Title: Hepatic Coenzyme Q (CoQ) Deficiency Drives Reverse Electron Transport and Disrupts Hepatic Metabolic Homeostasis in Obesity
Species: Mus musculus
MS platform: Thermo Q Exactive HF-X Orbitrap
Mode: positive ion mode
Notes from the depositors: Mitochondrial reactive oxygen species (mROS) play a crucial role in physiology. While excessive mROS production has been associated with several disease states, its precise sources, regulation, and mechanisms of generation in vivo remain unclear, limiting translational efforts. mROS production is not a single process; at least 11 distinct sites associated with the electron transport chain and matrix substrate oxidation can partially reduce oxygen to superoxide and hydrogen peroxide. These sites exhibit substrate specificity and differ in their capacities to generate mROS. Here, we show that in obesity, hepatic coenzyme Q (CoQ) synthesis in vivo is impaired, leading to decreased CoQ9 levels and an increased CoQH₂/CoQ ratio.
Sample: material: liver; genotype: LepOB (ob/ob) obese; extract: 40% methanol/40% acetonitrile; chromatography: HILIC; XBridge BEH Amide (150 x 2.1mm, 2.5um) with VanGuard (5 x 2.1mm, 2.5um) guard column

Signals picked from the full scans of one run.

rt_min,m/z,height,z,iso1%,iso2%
0.61,199.001,2.9e5,-,-,-
1.01,97.992,2.0e5,-,-,-
1.10,663.454,5.7e5,1,43,-
1.12,658.541,2.1e6,1,45,-
1.12,608.526,1.9e6,1,40,-
1.12,634.541,1.7e6,1,46,-
1.12,680.481,8.8e5,1,50,12
1.12,684.557,8.7e5,1,46,-
1.12,884.545,7.0e5,1,55,18
1.12,632.526,6.6e5,1,46,-
1.12,656.526,5.8e5,1,40,-
1.12,582.510,5.5e5,1,34,-
1.12,682.541,5.4e5,1,43,-
1.12,385.274,5.3e5,1,23,-
1.12,838.560,4.7e5,1,62,15
1.12,311.258,3.5e5,1,22,-
1.12,721.508,3.5e5,1,50,10
1.12,663.497,3.5e5,1,46,-
1.12,429.373,2.7e5,-,-,-
1.12,606.510,2.6e5,1,45,-
1.12,836.545,2.0e5,1,66,-
1.12,630.510,1.9e5,1,41,-
1.14,610.541,4.6e6,1,40,-
1.14,636.557,3.0e6,1,41,-
1.14,638.573,1.7e6,1,46,10
1.14,615.497,8.3e5,1,45,-
1.14,339.290,7.9e5,1,25,-
1.14,584.526,5.6e5,1,43,-
1.14,660.558,5.4e5,1,50,-
1.14,641.512,5.3e5,1,35,-
1.14,337.274,4.0e5,1,21,-
1.14,613.481,3.4e5,1,45,-
1.14,313.274,3.4e5,-,-,-
1.14,538.520,3.0e5,-,-,-
1.14,575.504,2.9e5,1,41,-
1.14,639.497,2.8e5,1,46,-
1.14,662.573,2.8e5,1,62,-
1.14,686.574,2.1e5,1,46,-
1.14,589.481,1.8e5,1,40,-
1.16,393.286,6.0e6,1,20,-
1.16,237.106,3.2e6,-,-,-
1.16,376.260,1.7e6,-,-,-
1.16,612.558,1.1e6,1,44,-
1.16,434.313,7.9e5,-,-,-
1.16,398.242,5.2e5,-,-,-
1.16,577.520,3.2e5,1,43,-
1.16,299.028,1.9e5,-,-,-
1.18,251.121,1.9e5,-,-,-
1.21,832.585,1.4e7,1,53,-
1.21,804.554,5.9e6,1,50,-
1.21,830.570,4.9e6,1,50,-
1.21,828.553,1.2e6,1,50,-
1.21,854.569,7.3e5,1,52,-
1.21,856.585,5.0e5,1,49,-
1.21,613.352,3.8e5,-,-,-
1.21,235.090,3.4e5,-,-,-
1.21,858.602,3.0e5,1,40,-
1.21,818.570,2.4e5,1,50,-
1.21,788.522,2.0e5,1,51,-
1.23,238.100,1.6e8,1,14,34
1.23,806.570,5.8e7,1,50,-
1.23,782.570,3.4e7,1,49,-
1.23,780.554,1.5e7,1,49,-
1.23,834.601,1.1e7,1,56,14
1.23,790.539,1.7e6,1,50,-
1.23,220.089,1.3e6,-,-,-
1.23,778.539,1.1e6,1,58,-
1.23,754.539,6.6e5,1,36,-
1.23,820.586,5.0e5,1,70,-
1.23,794.570,4.1e5,1,54,-
1.23,762.508,3.8e5,1,46,-
1.23,802.537,3.2e5,1,66,-
1.23,860.618,1.9e5,1,63,-
1.25,784.586,3.7e7,1,45,-
1.25,756.555,8.9e6,1,47,-
1.25,764.523,4.3e6,1,48,-
1.25,730.539,1.3e6,1,39,-
1.25,738.508,5.7e5,1,53,-
1.25,239.097,5.4e5,-,-,-
1.25,796.586,5.3e5,1,46,-
1.25,222.086,3.4e5,-,-,-
1.25,241.094,2.5e5,-,-,-
1.25,800.581,2.3e5,1,52,-
1.25,794.606,2.3e5,-,-,-
1.25,774.565,2.2e5,-,-,-
1.25,826.596,2.0e5,1,61,-
1.25,824.580,1.9e5,-,-,-
1.25,816.575,1.8e5,1,61,-
1.27,758.570,6.0e7,1,47,-
1.27,224.084,2.1e7,1,13,33
1.27,810.601,1.9e7,1,52,-
1.27,207.057,5.7e6,1,13,30
1.27,125.016,4.6e6,1,8,28
1.27,732.555,3.8e6,1,46,-
1.27,179.062,2.0e6,1,15,32
1.27,766.540,1.9e6,1,54,-
1.27,740.524,1.3e6,1,49,-
1.27,260.081,1.3e6,-,-,-
1.27,772.587,8.5e5,1,46,-
1.27,254.094,8.0e5,-,-,-
1.27,184.074,5.5e5,-,-,-
1.27,262.079,4.4e5,-,-,-
1.27,744.556,4.1e5,1,56,-
1.27,189.047,2.3e5,-,-,-
1.27,163.031,2.2e5,-,-,-
1.27,706.539,1.9e5,-,-,-
1.29,786.602,2.8e7,1,45,11
1.29,760.586,2.2e7,1,44,11
1.29,768.555,1.5e6,1,43,27
1.29,734.572,1.1e6,1,46,11
1.29,742.540,6.8e5,1,38,-
1.29,792.555,6.7e5,1,49,-
1.29,716.523,4.2e5,1,51,-
1.29,798.602,3.3e5,1,50,-
1.29,300.290,3.0e5,-,-,-
1.29,238.031,2.9e5,1,18,-
1.29,746.571,2.7e5,1,65,-
1.29,790.625,2.4e5,-,-,-
1.31,426.358,9.2e6,-,-,-
1.31,703.576,2.5e6,1,42,-
1.31,454.389,1.1e6,-,-,-
1.31,520.125,1.8e5,-,-,-
1.33,221.111,8.1e7,1,13,4
1.33,222.111,4.8e5,-,-,-
1.33,222.108,4.6e5,-,-,-
1.33,104.108,3.0e5,-,-,-
1.33,112.979,2.4e5,-,-,-
1.33,97.992,2.1e5,-,-,-
1.35,140.002,1.7e7,1,4,1
1.35,181.029,6.8e6,1,6,-
1.35,98.976,2.4e6,-,-,-
1.35,158.013,1.6e6,1,7,-
1.35,344.228,1.0e6,-,-,-
1.35,297.991,7.8e5,1,14,-
1.35,256.965,6.5e5,1,10,-
1.35,165.051,6.0e5,1,13,16
1.35,143.995,3.6e5,-,-,-
1.35,157.975,2.8e5,-,-,-
1.35,256.092,2.6e5,-,-,-
1.35,255.981,2.0e5,-,-,-
1.35,214.954,2.0e5,-,-,-
1.35,296.957,2.0e5,-,-,-
1.35,274.975,1.9e5,-,-,-
1.35,277.105,1.8e5,-,-,-
1.37,261.131,2.4e6,-,-,-
1.37,200.023,2.4e6,-,-,-
1.37,305.157,1.5e6,1,11,-
1.37,338.968,6.0e5,-,-,-
1.37,349.183,4.9e5,1,15,-
1.37,816.622,2.1e5,1,48,-
1.37,432.281,2.0e5,-,-,-
1.39,199.001,3.5e5,-,-,-
1.39,199.039,1.9e5,-,-,-
1.41,904.592,6.6e5,-,-,-
1.43,158.997,5.9e5,-,-,-
1.43,124.025,3.6e5,-,-,-
1.43,343.046,3.3e5,-,-,-
1.43,241.082,2.9e5,-,-,-
1.43,246.066,2.8e5,-,-,-
1.43,503.136,2.4e5,-,-,-
1.43,201.027,1.8e5,-,-,-
1.46,198.989,2.3e5,-,-,-
1.46,177.007,2.2e5,-,-,-
1.48,180.979,2.0e6,1,4,-
1.48,533.326,1.0e6,1,26,-
1.48,222.005,4.0e5,1,9,-
1.48,218.034,2.8e5,-,-,-
1.48,262.134,2.4e5,-,-,-
1.48,138.968,2.2e5,1,17,-
1.49,262.982,8.2e5,-,-,-
1.49,324.059,3.5e5,1,14,-
1.49,516.299,2.0e5,-,-,-
1.56,327.032,5.1e5,1,17,73
1.56,341.048,4.4e5,-,-,-
1.76,240.079,2.1e6,-,-,-
1.76,242.076,7.0e5,1,13,-
1.76,186.009,2.1e5,-,-,-
1.78,128.954,4.1e5,-,-,-
1.78,186.995,2.5e5,-,-,-
1.85,758.570,4.4e7,1,47,-
1.85,786.601,3.8e7,1,47,13
1.85,760.585,2.9e7,1,45,11
1.85,784.585,2.6e7,1,47,-
1.85,810.601,2.0e7,1,47,-
1.85,806.569,1.9e7,1,48,-
1.85,782.570,1.8e7,1,48,-
1.85,496.340,1.4e7,1,26,4
1.85,812.616,1.1e7,1,49,13
1.85,524.371,1.0e7,1,29,5
1.85,808.585,9.1e6,1,51,-
1.85,834.601,8.0e6,1,54,14
1.85,780.554,5.7e6,1,46,-
1.85,426.358,5.7e6,1,28,4
1.85,756.555,3.7e6,1,48,-
1.85,520.340,3.7e6,1,28,-
1.85,832.585,3.6e6,1,59,-
1.85,703.575,3.0e6,1,42,8
1.85,732.554,2.8e6,1,41,-
1.85,522.356,2.7e6,1,32,-
1.85,764.523,2.6e6,1,46,-
1.85,400.342,2.0e6,1,23,-
1.85,398.327,2.0e6,1,24,-
1.85,123.056,1.7e6,1,6,-
1.85,734.571,1.7e6,1,46,13
1.85,766.539,1.5e6,1,45,-
1.85,412.321,1.3e6,-,-,-
1.85,804.554,1.2e6,1,52,-
1.85,740.523,1.0e6,1,50,-
1.85,370.295,9.3e5,-,-,-
1.85,428.374,9.1e5,1,32,-
1.85,830.570,8.8e5,1,43,-
1.85,790.538,8.6e5,1,46,-
1.85,372.311,7.9e5,-,-,-
1.85,772.586,7.6e5,1,54,-
1.85,518.322,7.0e5,1,24,-
1.85,742.539,6.9e5,1,41,-
1.85,546.355,6.9e5,1,28,-
1.85,544.340,6.6e5,1,30,-
1.85,184.073,6.6e5,-,-,-
1.85,730.539,5.0e5,1,44,-
1.85,454.389,4.8e5,1,37,-
1.85,482.324,4.4e5,-,-,-
1.85,214.253,4.1e5,-,-,-
1.85,568.340,3.9e5,-,-,-
1.85,798.601,3.9e5,1,45,-
1.85,454.293,3.8e5,-,-,-
1.85,344.280,3.6e5,-,-,-
1.85,796.585,3.6e5,1,61,-
1.85,285.290,3.4e5,-,-,-
1.85,494.324,3.4e5,-,-,-
1.85,774.602,3.3e5,1,45,-
1.85,746.571,3.2e5,1,43,-
1.85,542.323,3.1e5,-,-,-
1.85,820.585,2.9e5,1,40,-
1.85,778.538,2.8e5,1,72,-
1.85,754.539,2.8e5,1,38,-
1.85,738.507,2.8e5,1,50,-
1.85,316.248,2.6e5,-,-,-
1.85,205.134,2.5e5,-,-,-
1.85,480.309,2.4e5,-,-,-
1.85,201.241,2.4e5,-,-,-
1.85,510.356,2.1e5,-,-,-
1.85,828.612,2.0e5,1,54,-
1.85,396.311,2.0e5,-,-,-
1.85,500.304,1.9e5,-,-,-
1.85,342.264,1.8e5,-,-,-
1.87,768.554,2.0e6,1,44,14
1.87,904.591,1.7e6,1,55,16
1.87,813.684,7.0e5,1,51,13
1.87,792.554,6.7e5,1,51,26
1.87,744.555,5.4e5,1,45,-
1.87,836.544,5.4e5,1,50,13
1.87,902.575,4.2e5,1,60,-
1.87,716.523,4.1e5,1,46,-
1.87,627.535,3.7e5,1,55,-
1.87,876.560,3.6e5,1,51,27
1.87,731.606,2.8e5,1,55,-
1.87,253.101,2.7e5,-,-,-
1.87,811.667,2.6e5,-,-,-
1.87,800.617,2.4e5,1,63,-
1.87,828.552,2.1e5,1,68,-
1.87,746.606,1.9e5,1,51,-
1.87,808.514,1.8e5,1,50,-
1.87,531.310,1.8e5,-,-,-
1.87,887.565,1.8e5,1,67,-
1.89,812.544,4.0e5,1,63,14
1.95,533.326,6.4e6,1,29,4
1.95,516.299,1.2e6,1,25,4
1.95,498.289,5.4e5,1,32,-
1.95,538.281,4.9e5,1,27,-
1.95,480.278,4.4e5,1,28,-
1.95,288.217,3.8e5,-,-,-
1.95,462.267,2.8e5,1,32,-
1.95,554.246,1.9e5,1,24,-
2.04,175.048,3.1e5,-,-,-
2.04,153.066,3.0e5,-,-,-
2.07,165.051,2.6e5,-,-,-
2.14,262.982,7.7e5,-,-,-
2.14,198.989,2.7e5,-,-,-
2.14,220.971,2.0e5,-,-,-
2.20,104.993,1.3e6,-,-,-
2.25,154.098,2.0e5,-,-,-
2.27,261.131,3.6e6,1,10,-
2.27,414.131,1.8e6,1,19,31
2.27,159.008,1.0e6,1,3,-
2.27,200.034,6.3e5,1,6,-
2.27,219.040,5.6e5,-,-,-
2.27,349.183,3.3e5,1,15,-
2.27,241.011,2.9e5,-,-,-
2.27,436.113,2.6e5,1,20,29
2.30,218.108,5.3e5,-,-,-
2.30,177.018,2.9e5,-,-,-
2.36,179.035,6.0e5,1,4,40
2.36,426.321,3.1e5,1,26,-
2.39,144.982,5.0e6,1,4,45
2.39,128.954,7.1e5,-,-,-
2.39,121.966,5.3e5,1,2,43
2.39,233.915,5.0e5,1,16,89
2.39,186.009,3.8e5,1,6,43
2.39,186.996,3.8e5,1,7,-
2.41,103.956,7.8e5,1,2,48
2.41,260.186,4.6e5,1,12,2
2.41,220.971,1.8e5,-,-,-
2.50,158.013,1.5e6,-,-,-
2.52,173.079,2.5e6,1,6,1
2.54,136.062,7.8e5,1,5,-
2.59,268.104,4.7e6,1,11,1
2.59,88.076,3.8e5,-,-,-
2.61,80.949,2.1e5,-,-,-
2.65,166.073,1.9e5,-,-,-
2.67,114.067,1.8e6,1,4,-
2.70,137.046,1.2e6,1,5,-
2.72,305.157,1.2e6,1,13,-
2.72,156.984,6.0e5,1,4,32
2.72,115.958,3.5e5,-,-,-
2.79,142.086,2.5e5,1,8,-
2.86,246.170,1.1e6,1,11,-
2.91,400.116,2.0e6,1,19,30
2.91,422.098,2.7e5,1,17,31
2.93,203.015,4.1e5,-,-,-
3.22,220.971,2.2e5,-,-,-
3.27,262.982,8.8e5,1,8,-
3.29,200.023,5.6e5,-,-,-
3.29,160.076,3.4e5,1,10,-
3.32,137.046,4.6e5,-,-,-
3.32,291.070,2.4e5,1,10,-
3.34,344.985,1.9e5,-,-,-
3.43,179.035,1.2e6,1,4,45
3.43,162.009,2.9e5,-,-,-
3.45,292.992,1.9e5,1,11,-
3.48,232.155,4.5e6,1,11,1
3.48,210.989,4.0e5,1,6,-
3.50,135.003,1.1e6,1,3,-
3.50,211.039,2.1e5,1,8,-
3.50,138.055,2.0e5,-,-,-
3.54,149.019,1.9e5,-,-,-
3.66,180.979,1.2e6,-,-,-
3.66,262.982,8.9e5,-,-,-
3.66,222.005,2.6e5,-,-,-
3.66,344.985,2.1e5,-,-,-
3.72,188.071,4.5e5,1,10,-
3.72,205.097,3.3e5,1,10,-
3.77,220.971,2.3e5,1,6,-
3.82,220.118,2.3e5,1,8,-
3.84,166.086,1.8e6,1,9,-
3.84,120.081,1.2e6,1,7,-
3.84,210.050,1.8e5,1,9,-
3.91,103.956,1.4e6,-,-,-
3.91,105.954,6.9e5,-,-,-
3.91,138.968,1.8e5,-,-,-
3.93,144.982,8.4e6,1,5,47
3.93,104.993,1.6e6,-,-,-
3.93,186.996,5.1e5,1,7,-
4.02,132.102,3.7e6,1,6,-
4.02,86.097,1.4e6,1,5,-
4.02,176.066,5.2e5,1,6,-
4.05,188.054,4.9e5,1,6,-
4.12,123.965,3.9e5,1,2,-
4.14,116.107,2.3e5,1,7,-
4.16,233.915,9.1e5,-,-,-
4.16,235.913,8.4e5,-,-,-
4.16,121.966,8.3e5,-,-,-
4.21,173.079,3.1e6,1,7,-
4.26,218.139,3.3e6,1,11,1
4.26,158.118,6.1e5,1,7,-
4.28,128.954,1.1e6,-,-,-
4.28,186.009,7.7e5,1,6,43
4.28,234.918,2.2e5,-,-,-
4.31,195.123,6.3e6,1,9,1
4.31,239.149,5.2e6,1,11,-
4.31,151.097,1.8e6,1,6,1
4.31,175.058,9.2e5,1,5,-
4.31,256.175,7.2e5,1,11,-
4.31,89.060,6.2e5,1,4,6
4.31,133.086,6.1e5,1,6,-
4.31,88.076,5.1e5,1,4,-
4.31,100.113,3.4e5,1,6,-
4.31,137.108,3.2e5,1,7,-
4.31,177.112,2.8e5,1,9,11
4.31,254.071,2.0e5,1,13,44
4.33,122.082,5.6e5,1,3,-
4.33,112.087,3.8e5,-,-,-
4.33,168.123,2.4e5,1,6,-
4.35,141.066,1.3e6,1,7,-
4.35,262.091,4.3e5,1,9,-
4.35,123.056,4.0e5,1,6,-
4.38,211.069,3.8e5,1,6,-
4.44,376.051,2.3e5,-,-,-
4.44,773.078,1.9e5,1,22,25
4.46,132.102,2.6e6,1,7,1
4.46,251.037,2.0e6,1,4,8
4.46,86.097,1.2e6,1,6,-
4.46,128.026,3.0e5,-,-,-
4.46,118.063,2.9e5,-,-,-
4.46,501.066,2.1e5,1,11,21
4.49,523.048,2.7e5,-,-,-
4.51,334.183,3.9e5,1,18,-
4.53,118.087,8.0e7,1,0,1
4.53,235.165,7.4e6,1,10,1
4.53,119.090,5.0e6,1,2,-
